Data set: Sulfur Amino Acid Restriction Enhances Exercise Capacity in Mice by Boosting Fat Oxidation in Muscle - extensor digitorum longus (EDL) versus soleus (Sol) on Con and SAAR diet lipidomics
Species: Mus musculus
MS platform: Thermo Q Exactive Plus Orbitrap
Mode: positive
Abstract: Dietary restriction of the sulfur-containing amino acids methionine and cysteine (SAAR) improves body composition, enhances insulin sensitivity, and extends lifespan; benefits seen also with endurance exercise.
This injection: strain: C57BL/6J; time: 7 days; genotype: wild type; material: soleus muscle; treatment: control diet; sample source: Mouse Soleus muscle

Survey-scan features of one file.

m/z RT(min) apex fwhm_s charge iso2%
482.259 6.17 2.8e6 21 1 -
418.243 6.17 2.5e6 46 - -
568.332 6.17 2.2e6 42 - -
564.301 6.17 1.1e6 62 - -
896.468 6.17 1.0e6 13 1 -
728.405 6.17 1.0e6 41 1 -
629.356 6.17 9.3e5 17 - -
547.214 6.17 7.5e5 20 - -
334.185 6.17 6.7e5 13 - -
730.421 6.17 5.8e5 28 - -
597.367 6.17 5.4e5 24 - -
327.216 6.17 5.4e5 25 - -
599.346 6.17 5.4e5 34 - -
495.299 6.17 5.0e5 52 - -
700.374 6.17 4.2e5 35 - -
672.343 6.17 3.5e5 28 - -
353.231 6.17 2.5e5 25 - -
504.280 6.19 7.2e5 55 - -
506.259 6.19 5.5e5 46 - -
802.442 6.19 4.9e5 34 - -
659.324 6.19 4.2e5 42 - -
399.237 6.19 3.5e5 31 - -
587.303 6.19 3.3e5 39 - -
397.221 6.19 2.8e5 34 - -
546.290 6.19 2.5e5 34 - -
573.287 6.21 8.9e5 57 - -
790.442 6.21 3.8e5 34 - -
654.332 6.21 3.3e5 53 - -
733.360 6.21 3.0e5 13 - -
408.222 6.23 2.8e6 22 1 -
639.378 6.23 3.9e5 43 - -
654.369 6.26 1.5e6 39 1 -
806.436 6.26 1.3e6 18 1 -
569.335 6.26 6.4e5 34 - -
880.473 6.26 5.3e5 14 - -
401.216 6.26 3.6e5 20 - -
732.400 6.28 2.6e6 20 1 -
524.306 6.28 2.5e6 34 1 -
589.282 6.28 2.2e6 42 1 -
432.295 6.28 2.0e6 21 1 -
506.295 6.28 2.0e6 55 1 -
564.337 6.28 1.7e6 64 1 -
367.172 6.28 1.4e6 25 - -
446.274 6.28 9.1e5 88 - -
341.231 6.28 8.3e5 14 - -
610.379 6.28 7.4e5 52 - -
804.421 6.28 7.0e5 27 - -
598.306 6.28 6.4e5 36 - -
474.269 6.28 5.9e5 95 - -
444.259 6.28 4.2e5 49 - -
811.392 6.28 4.2e5 10 - -
381.226 6.28 4.0e5 60 - -
367.247 6.28 3.3e5 7 - -
800.426 6.28 3.3e5 22 - -
650.337 6.28 3.1e5 48 - -
330.227 6.28 3.0e5 36 - -
515.246 6.30 2.4e6 21 1 -
494.295 6.30 2.3e6 57 - -
580.332 6.30 1.9e6 43 1 -
612.358 6.30 1.8e6 31 1 -
663.319 6.30 1.7e6 24 1 -
666.405 6.30 1.6e6 41 1 -
478.264 6.30 1.4e6 45 - -
325.200 6.30 1.1e6 56 - -
737.355 6.30 1.1e6 18 - -
376.232 6.30 1.0e6 73 - -
638.338 6.30 9.7e5 70 - -
640.389 6.30 9.7e5 34 1 -
686.395 6.30 8.9e5 27 - -
562.322 6.30 8.8e5 67 - -
578.316 6.30 8.5e5 60 - -
626.337 6.30 8.0e5 38 - -
652.353 6.30 7.7e5 57 - -
560.342 6.30 7.1e5 80 - -
490.264 6.30 6.7e5 74 - -
721.361 6.30 6.5e5 34 - -
398.289 6.30 6.1e5 57 - -
307.190 6.30 5.6e5 80 - -
304.211 6.30 5.3e5 20 - -
518.296 6.30 5.0e5 77 - -
419.246 6.30 4.8e5 34 - -
342.227 6.30 4.7e5 14 - -
585.287 6.30 4.6e5 38 - -
380.227 6.30 4.2e5 36 - -
316.247 6.30 4.1e5 6 - -
451.273 6.30 3.9e5 28 - -
687.355 6.30 3.8e5 60 - -
497.235 6.30 3.8e5 62 - -
668.422 6.30 3.7e5 22 - -
735.340 6.30 3.6e5 13 - -
566.280 6.30 3.3e5 31 - -
440.336 6.30 3.2e5 7 - -
858.468 6.30 2.9e5 13 - -
295.226 6.30 2.7e5 6 - -
544.311 6.30 2.6e5 20 - -
368.242 6.33 2.5e6 13 1 -
424.305 6.33 1.5e6 18 - -
730.384 6.33 1.2e6 32 1 -
536.342 6.33 1.2e6 60 1 -
450.321 6.33 8.6e5 15 - -
378.248 6.33 6.5e5 21 - -
438.321 6.33 5.5e5 22 - -
726.390 6.33 5.1e5 59 - -
661.303 6.33 4.8e5 39 - -
517.262 6.33 3.9e5 18 - -
581.372 6.33 3.4e5 11 - -
656.348 6.35 2.2e6 38 1 -
396.273 6.35 1.2e6 17 - -
275.164 6.35 8.1e5 21 - -
712.410 6.35 7.7e5 56 - -
473.178 6.35 6.8e5 20 - -
654.405 6.35 5.4e5 52 - -
475.309 6.35 3.4e5 56 - -
507.335 6.35 3.4e5 48 - -
698.431 6.35 3.1e5 11 - -
660.379 6.35 3.1e5 7 - -
460.253 6.35 2.8e5 45 - -
566.353 6.37 2.1e6 24 1 -
490.300 6.37 1.8e6 60 1 -
586.343 6.37 8.9e5 20 - -
647.324 6.37 8.8e5 43 1 -
524.270 6.37 8.1e5 36 - -
430.243 6.37 6.1e5 39 - -
279.093 6.37 4.0e5 7 - -
714.426 6.37 3.6e5 27 - -
592.368 6.40 2.6e6 48 1 -
450.269 6.40 1.8e6 39 - -
580.368 6.40 9.5e5 50 - -
740.442 6.40 8.0e5 52 1 -
594.384 6.40 7.5e5 28 - -
786.447 6.40 5.0e5 46 - -
708.379 6.40 4.8e5 60 - -
616.353 6.40 4.8e5 28 - -
588.337 6.40 3.6e5 79 - -
530.295 6.40 3.1e5 38 - -
512.306 6.42 1.8e6 21 1 18
542.316 6.42 1.0e6 18 - -
429.248 6.42 8.1e5 8 - -
652.316 6.42 4.5e5 27 - -
570.348 6.42 4.4e5 21 - -
540.337 6.42 4.3e5 20 - -
327.179 6.42 4.3e5 34 - -
634.342 6.42 4.1e5 60 - -
631.330 6.42 3.9e5 53 - -
552.301 6.44 1.1e6 41 - -
552.337 6.44 9.4e5 83 - -
530.317 6.44 8.4e5 13 - -
486.306 6.44 6.3e5 77 - -
629.314 6.44 6.1e5 62 - -
784.432 6.44 5.0e5 56 - -
425.253 6.44 4.4e5 98 - -
620.327 6.44 4.3e5 70 - -
557.292 6.44 4.0e5 24 - -
743.308 6.44 3.9e5 24 - -
515.284 6.44 3.8e5 34 - -
538.358 6.44 3.7e5 10 - -
705.366 6.44 3.3e5 21 - -
757.440 6.44 3.1e5 22 - -
513.230 6.44 2.9e5 13 - -
558.326 6.44 2.9e5 34 - -
432.259 6.47 2.5e6 24 1 -
456.279 6.47 1.6e6 13 - -
738.353 6.47 1.4e6 27 1 -
474.306 6.47 1.3e6 94 - -
536.306 6.47 1.3e6 48 - -
502.337 6.47 1.2e6 86 1 -
550.358 6.47 1.2e6 28 1 -
622.343 6.47 1.1e6 72 1 -
520.347 6.47 1.0e6 36 - -
590.353 6.47 1.0e6 80 1 -
490.337 6.47 8.5e5 62 - -
564.374 6.47 6.8e5 56 - -
684.379 6.47 6.2e5 52 - -
724.447 6.47 5.7e5 43 - -
544.347 6.47 5.3e5 76 - -
646.379 6.47 4.8e5 83 - -
470.311 6.47 4.7e5 95 - -
321.206 6.47 4.4e5 106 - -
602.353 6.47 4.2e5 74 - -
441.247 6.47 3.8e5 59 - -
279.159 6.47 3.5e5 20 - -
782.416 6.47 3.2e5 29 - -
428.264 6.47 3.2e5 25 - -
761.392 6.47 3.1e5 31 - -
512.320 6.47 2.9e5 15 - -
438.269 6.49 2.0e6 22 1 -
468.280 6.49 1.6e6 18 - -
488.321 6.49 1.4e6 49 1 -
638.374 6.49 1.3e6 59 - -
576.374 6.49 1.2e6 56 1 -
606.348 6.49 1.1e6 80 - -
414.284 6.49 1.1e6 42 - -
516.353 6.49 9.8e5 52 1 -
636.358 6.49 8.9e5 73 - -
650.410 6.49 8.8e5 70 1 -
620.363 6.49 8.2e5 70 - -
710.395 6.49 7.6e5 59 - -
936.500 6.49 7.5e5 17 - -
634.379 6.49 7.4e5 56 - -
546.327 6.49 6.8e5 83 - -
